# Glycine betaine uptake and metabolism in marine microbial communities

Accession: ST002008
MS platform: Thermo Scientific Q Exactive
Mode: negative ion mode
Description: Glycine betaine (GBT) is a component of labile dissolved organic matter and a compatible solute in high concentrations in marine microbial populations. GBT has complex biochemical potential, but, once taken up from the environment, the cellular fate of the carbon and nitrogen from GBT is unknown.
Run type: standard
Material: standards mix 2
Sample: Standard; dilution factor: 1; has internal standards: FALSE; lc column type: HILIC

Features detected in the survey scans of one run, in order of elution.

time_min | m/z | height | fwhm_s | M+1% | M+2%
2.13 | 68.0130 | 3.7e5 | 12 | - | -
2.13 | 148.0508 | 3.7e5 | 6 | - | -
2.13 | 121.0509 | 3.7e5 | 4 | - | -
2.13 | 111.0553 | 2.7e5 | 11 | - | -
2.13 | 123.0554 | 2.4e5 | 7 | - | -
2.13 | 130.0401 | 1.8e5 | 10 | - | -
2.13 | 96.0556 | 1.3e5 | 9 | - | -
2.13 | 164.0346 | 9.3e4 | 4 | - | -
2.14 | 150.0665 | 2.2e5 | 12 | - | -
2.14 | 245.1086 | 1.0e5 | 6 | - | -
2.16 | 143.9148 | 1.7e5 | 90 | - | -
2.17 | 153.0185 | 3.0e5 | 7 | - | -
2.17 | 202.0506 | 2.0e5 | 6 | - | -
2.17 | 87.0076 | 1.8e5 | 31 | - | -
2.17 | 184.0068 | 1.4e5 | 12 | - | -
2.19 | 261.1347 | 4.5e5 | 6 | - | -
2.19 | 60.9669 | 3.9e5 | 11 | - | -
2.19 | 72.9920 | 1.5e5 | 9 | - | -
2.19 | 138.0187 | 1.4e5 | 11 | - | -
2.21 | 114.0186 | 1.6e5 | 5 | - | -
2.21 | 303.1145 | 1.6e5 | 7 | - | -
2.21 | 129.0911 | 1.4e5 | 18 | - | -
2.21 | 128.0343 | 1.1e5 | 8 | - | -
2.22 | 133.0510 | 2.2e5 | 10 | - | -
2.22 | 109.9409 | 1.9e5 | 147 | - | -
2.24 | 96.0080 | 1.4e5 | 25 | - | -
2.25 | 228.0929 | 2.0e5 | 17 | - | -
2.27 | 227.2015 | 1.8e5 | 21 | - | -
2.27 | 317.0935 | 1.8e5 | 12 | - | -
2.27 | 186.0780 | 1.6e5 | 9 | - | -
2.27 | 138.9095 | 1.5e5 | 11 | - | -
2.28 | 61.0269 | 3.5e5 | 16 | - | -
2.28 | 287.0830 | 2.8e5 | 8 | - | -
2.28 | 60.9787 | 2.0e5 | 8 | - | -
2.28 | 186.0556 | 1.8e5 | 7 | - | -
2.30 | 112.9845 | 6.3e5 | 7 | - | -
2.30 | 258.1349 | 3.5e5 | 7 | - | -
2.30 | 61.0054 | 2.2e5 | 17 | - | -
2.30 | 161.0813 | 1.9e5 | 8 | - | -
2.33 | 200.9626 | 5.6e5 | 8 | - | -
